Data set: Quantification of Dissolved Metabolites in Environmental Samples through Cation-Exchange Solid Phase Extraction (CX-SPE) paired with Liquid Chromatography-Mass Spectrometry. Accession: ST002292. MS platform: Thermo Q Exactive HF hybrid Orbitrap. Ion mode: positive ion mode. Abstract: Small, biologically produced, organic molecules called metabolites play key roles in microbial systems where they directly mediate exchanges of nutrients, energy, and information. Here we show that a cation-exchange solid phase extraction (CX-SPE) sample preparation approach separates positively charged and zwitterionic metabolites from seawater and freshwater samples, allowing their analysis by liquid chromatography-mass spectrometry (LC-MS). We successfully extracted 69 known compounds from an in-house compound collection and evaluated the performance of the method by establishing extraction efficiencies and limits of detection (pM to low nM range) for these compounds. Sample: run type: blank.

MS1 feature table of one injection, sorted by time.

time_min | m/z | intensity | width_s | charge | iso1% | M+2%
12.91 | 195.013 | 2.9e4 | 10 | - | - | -
12.91 | 428.083 | 2.6e4 | 10 | - | - | -
12.91 | 172.025 | 2.4e4 | 11 | - | - | -
12.91 | 422.075 | 2.2e4 | 11 | - | - | -
12.91 | 383.010 | 2.2e4 | 8 | - | - | -
12.91 | 450.065 | 2.1e4 | 10 | - | - | -
12.91 | 361.029 | 1.5e4 | 4 | - | - | -
12.92 | 238.977 | 8.8e4 | 11 | - | - | -
12.92 | 204.033 | 7.4e4 | 20 | - | - | -
12.92 | 187.006 | 4.0e4 | 19 | - | - | -
12.92 | 286.956 | 2.7e4 | 12 | - | - | -
12.94 | 278.969 | 3.4e4 | 10 | - | - | -
12.94 | 329.280 | 1.7e4 | 39 | - | - | -
12.94 | 400.933 | 1.7e4 | 11 | - | - | -
12.94 | 215.988 | 1.5e4 | 8 | - | - | -
12.99 | 213.094 | 2.6e4 | 29 | - | - | -
13.01 | 296.053 | 7.2e4 | 92 | - | - | -
13.02 | 106.053 | 3.7e4 | 222 | - | - | -
13.04 | 402.017 | 3.1e4 | 85 | - | - | -
13.07 | 294.874 | 1.7e4 | 83 | - | - | -
13.14 | 78.956 | 4.6e4 | 209 | - | - | -
13.14 | 118.069 | 1.6e4 | 21 | - | - | -
13.15 | 362.024 | 5.9e4 | 87 | - | - | -
13.15 | 374.029 | 1.6e4 | 31 | - | - | -
13.17 | 274.911 | 1.3e5 | 88 | - | - | -
13.17 | 340.883 | 5.4e4 | 88 | - | - | -
13.17 | 402.884 | 2.4e4 | 90 | - | - | -
13.17 | 114.103 | 1.9e4 | 9 | - | - | -
13.17 | 317.998 | 1.8e4 | 88 | - | - | -
13.17 | 276.895 | 1.7e4 | 87 | - | - | -
13.17 | 357.990 | 1.7e4 | 78 | - | - | -
13.19 | 292.877 | 4.6e4 | 89 | - | - | -
13.19 | 467.147 | 1.6e4 | 49 | - | - | -
13.24 | 380.875 | 2.4e4 | 83 | - | - | -
13.24 | 424.024 | 1.9e4 | 60 | - | - | -
13.27 | 133.064 | 2.1e4 | 118 | - | - | -
13.32 | 167.093 | 1.7e4 | 76 | - | - | -
13.32 | 156.139 | 1.6e4 | 8 | - | - | -
13.32 | 98.097 | 1.6e4 | 85 | - | - | -
13.34 | 116.107 | 6.1e4 | 35 | - | - | -
13.34 | 112.062 | 3.8e4 | 20 | - | - | -
13.46 | 178.993 | 4.2e4 | 26 | - | - | -
13.46 | 240.967 | 1.6e4 | 21 | - | - | -
13.50 | 105.045 | 6.8e4 | 65 | - | - | -
13.60 | 220.926 | 4.5e4 | 66 | - | - | -
13.62 | 164.930 | 8.2e4 | 65 | - | - | -
13.62 | 208.934 | 3.8e4 | 119 | - | - | -
13.62 | 213.094 | 2.7e4 | 12 | - | - | -
13.64 | 200.975 | 3.3e4 | 25 | - | - | -
13.65 | 230.917 | 4.5e4 | 99 | - | - | -
13.65 | 162.929 | 1.7e4 | 88 | - | - | -
13.65 | 246.965 | 1.6e4 | 14 | - | - | -
13.71 | 142.948 | 5.4e4 | 67 | - | - | -
13.71 | 242.908 | 3.5e4 | 48 | - | - | -
13.71 | 492.324 | 1.5e4 | 53 | - | - | -
13.72 | 250.892 | 5.1e4 | 89 | - | - | -
13.72 | 226.905 | 4.4e4 | 80 | - | - | -
13.72 | 318.901 | 3.4e4 | 85 | - | - | -
13.72 | 184.920 | 2.9e4 | 101 | - | - | -
13.72 | 232.912 | 1.9e4 | 96 | - | - | -
13.72 | 380.901 | 1.8e4 | 83 | - | - | -
13.74 | 202.934 | 3.1e4 | 90 | - | - | -
13.74 | 146.926 | 2.1e4 | 90 | - | - | -
13.74 | 130.958 | 2.1e4 | 92 | - | - | -
13.79 | 160.902 | 1.6e4 | 83 | - | - | -
13.80 | 198.965 | 4.5e4 | 10 | - | - | -
13.82 | 186.912 | 5.6e4 | 71 | - | - | -
13.82 | 220.947 | 3.0e4 | 12 | - | - | -
13.84 | 540.211 | 1.6e4 | 50 | - | - | -
13.87 | 332.869 | 2.1e4 | 88 | - | - | -
13.89 | 260.981 | 4.4e4 | 13 | - | - | -
13.90 | 92.071 | 3.9e4 | 258 | - | - | -
13.90 | 305.048 | 2.0e4 | 17 | - | - | -
13.92 | 333.123 | 1.8e4 | 11 | - | - | -
13.94 | 282.963 | 1.9e4 | 12 | - | - | -
14.00 | 130.098 | 2.4e4 | 6 | - | - | -
14.00 | 144.081 | 1.8e4 | 21 | - | - | -
14.00 | 120.081 | 1.7e4 | 17 | - | - | -
14.00 | 88.088 | 1.6e4 | 17 | - | - | -
14.00 | 181.170 | 1.6e4 | 81 | - | - | -
14.00 | 85.052 | 1.5e4 | 9 | - | - | -
14.02 | 96.056 | 5.7e4 | 12 | - | - | -
14.02 | 112.062 | 5.6e4 | 12 | - | - | -
14.02 | 70.041 | 1.7e4 | 18 | - | - | -
14.02 | 97.051 | 1.7e4 | 21 | - | - | -
14.05 | 290.884 | 3.0e4 | 86 | - | - | -
14.07 | 287.992 | 4.3e4 | 13 | - | - | -
14.07 | 108.045 | 1.5e4 | 28 | - | - | -
14.08 | 246.965 | 1.1e5 | 13 | - | - | -
14.08 | 268.947 | 7.9e4 | 13 | - | - | -
14.08 | 308.940 | 3.4e4 | 12 | - | - | -
14.10 | 319.108 | 3.5e4 | 13 | - | - | -
14.10 | 213.094 | 2.3e4 | 20 | - | - | -
14.10 | 202.922 | 2.2e4 | 92 | - | - | -
14.10 | 458.053 | 1.7e4 | 11 | - | - | -
14.12 | 108.081 | 1.7e4 | 69 | - | - | -
14.12 | 352.047 | 1.7e4 | 21 | - | - | -
14.13 | 226.054 | 1.9e4 | 183 | - | - | -
14.15 | 105.045 | 6.2e4 | 14 | - | - | -
14.18 | 216.096 | 1.5e4 | 11 | - | - | -
14.23 | 296.919 | 3.5e4 | 90 | - | - | -
14.23 | 206.046 | 1.5e4 | 43 | - | - | -
14.25 | 304.900 | 1.6e4 | 89 | - | - | -
14.26 | 194.988 | 2.3e4 | 18 | - | - | -
14.26 | 220.887 | 1.7e4 | 24 | - | - | -
14.28 | 129.957 | 3.3e4 | 93 | - | - | -
14.28 | 310.878 | 2.4e4 | 26 | - | - | -
14.28 | 376.008 | 1.6e4 | 51 | - | - | -
14.30 | 204.913 | 8.1e4 | 35 | - | - | -
14.30 | 210.930 | 1.8e4 | 125 | - | - | -
14.30 | 344.892 | 1.6e4 | 50 | - | - | -
14.31 | 322.911 | 3.0e4 | 92 | - | - | -
14.31 | 422.870 | 2.5e4 | 39 | - | - | -
14.31 | 216.970 | 1.8e4 | 17 | - | - | -
14.33 | 270.885 | 4.2e4 | 27 | - | - | -
14.35 | 180.895 | 2.6e4 | 46 | - | - | -
14.40 | 141.984 | 3.1e4 | 92 | - | - | -
14.40 | 145.097 | 2.4e4 | 23 | - | - | -
14.40 | 100.051 | 1.9e4 | 49 | - | - | -
14.41 | 190.108 | 1.5e4 | 48 | - | - | -
14.43 | 480.035 | 3.3e4 | 8 | - | - | -
14.43 | 326.905 | 2.7e4 | 8 | - | - | -
14.43 | 214.127 | 1.6e4 | 70 | - | - | -
14.43 | 167.155 | 1.5e4 | 98 | - | - | -
14.45 | 308.939 | 1.4e5 | 20 | - | - | -
14.45 | 309.973 | 7.1e4 | 17 | - | - | -
14.45 | 374.912 | 5.2e4 | 8 | - | - | -
14.45 | 364.935 | 3.1e4 | 19 | - | - | -
14.45 | 414.930 | 2.9e4 | 15 | - | - | -
14.45 | 524.904 | 2.2e4 | 18 | - | - | -
14.45 | 528.899 | 1.8e4 | 13 | - | - | -
14.45 | 576.905 | 1.7e4 | 13 | - | - | -
14.46 | 156.991 | 1.5e5 | 4 | - | - | -
14.46 | 113.108 | 9.8e4 | 4 | - | - | -
14.46 | 139.988 | 8.6e4 | 126 | - | - | -
14.46 | 286.957 | 6.6e4 | 19 | - | - | -
14.46 | 158.986 | 6.5e4 | 4 | - | - | -
14.46 | 99.092 | 5.9e4 | 8 | - | - | -
14.46 | 115.965 | 5.7e4 | 4 | - | - | -
14.46 | 304.923 | 5.3e4 | 18 | - | - | -
14.46 | 284.921 | 4.4e4 | 18 | - | - | -
14.46 | 130.098 | 4.2e4 | 11 | - | - | -
14.46 | 102.067 | 4.2e4 | 9 | - | - | -
14.46 | 144.113 | 2.6e4 | 13 | - | - | -
14.46 | 352.929 | 2.4e4 | 18 | - | - | -
14.46 | 306.920 | 2.2e4 | 16 | - | - | -
14.46 | 167.093 | 2.0e4 | 42 | - | - | -
14.46 | 222.950 | 1.8e4 | 132 | - | - | -
14.46 | 353.056 | 1.8e4 | 13 | - | - | -
14.46 | 139.098 | 1.8e4 | 16 | - | - | -
14.46 | 141.102 | 1.8e4 | 32 | - | - | -
14.46 | 726.805 | 1.5e4 | 19 | - | - | -
14.46 | 98.097 | 1.5e4 | 11 | - | - | -
14.48 | 492.923 | 7.2e4 | 13 | - | - | -
14.48 | 612.872 | 2.5e4 | 14 | - | - | -
14.48 | 324.914 | 2.4e4 | 11 | - | - | -
14.48 | 514.905 | 1.9e4 | 13 | - | - | -
14.48 | 214.960 | 1.6e4 | 11 | - | - | -
14.49 | 458.053 | 1.3e5 | 19 | - | - | -
14.49 | 178.986 | 4.4e4 | 159 | - | - | -
14.49 | 289.987 | 3.4e4 | 13 | - | - | -
14.49 | 164.971 | 2.4e4 | 122 | - | - | -
14.49 | 97.065 | 2.1e4 | 103 | - | - | -
14.49 | 329.018 | 2.0e4 | 13 | - | - | -
14.49 | 296.045 | 1.6e4 | 13 | - | - | -
14.51 | 61.062 | 6.0e4 | 658 | - | - | -
14.51 | 61.068 | 4.3e4 | 516 | - | - | -
14.51 | 186.953 | 2.4e4 | 95 | - | - | -
14.51 | 180.102 | 1.6e4 | 455 | - | - | -
14.54 | 486.915 | 8.5e4 | 12 | 1 | 22 | 20
14.54 | 237.054 | 4.0e4 | 10 | - | - | -
14.54 | 710.890 | 2.4e4 | 10 | - | - | -
14.54 | 290.073 | 2.0e4 | 7 | - | - | -
14.54 | 464.933 | 1.6e4 | 8 | - | - | -
14.54 | 367.918 | 1.5e4 | 16 | - | - | -
14.56 | 444.003 | 9.7e4 | 11 | 1 | 19 | -
14.56 | 262.939 | 9.3e4 | 13 | - | - | -
14.56 | 682.029 | 6.8e4 | 14 | 1 | 26 | -
14.56 | 461.030 | 6.6e4 | 9 | 1 | 19 | -
14.56 | 439.048 | 4.0e4 | 8 | - | - | -
14.56 | 554.923 | 3.7e4 | 13 | - | - | -
14.56 | 213.094 | 3.3e4 | 31 | - | - | -
14.56 | 266.010 | 3.0e4 | 10 | - | - | -
14.56 | 220.028 | 2.9e4 | 9 | - | - | -
14.56 | 456.074 | 2.5e4 | 8 | - | - | -
14.56 | 677.073 | 2.2e4 | 11 | - | - | -
14.56 | 200.969 | 2.1e4 | 151 | - | - | -
14.56 | 198.149 | 1.9e4 | 413 | - | - | -
14.56 | 814.865 | 1.8e4 | 12 | - | - | -
14.56 | 224.983 | 1.6e4 | 7 | - | - | -
14.56 | 303.965 | 1.6e4 | 13 | - | - | -
14.56 | 370.963 | 1.5e4 | 41 | - | - | -
14.57 | 214.984 | 2.9e4 | 169 | - | - | -
14.57 | 602.881 | 1.5e4 | 14 | - | - | -
14.59 | 382.888 | 1.9e4 | 18 | - | - | -
14.59 | 118.069 | 1.7e4 | 30 | - | - | -
14.59 | 536.166 | 1.5e4 | 12 | - | - | -
14.61 | 590.890 | 5.7e4 | 14 | - | - | -
14.61 | 542.915 | 3.2e4 | 15 | - | - | -
14.61 | 578.002 | 2.6e4 | 18 | - | - | -
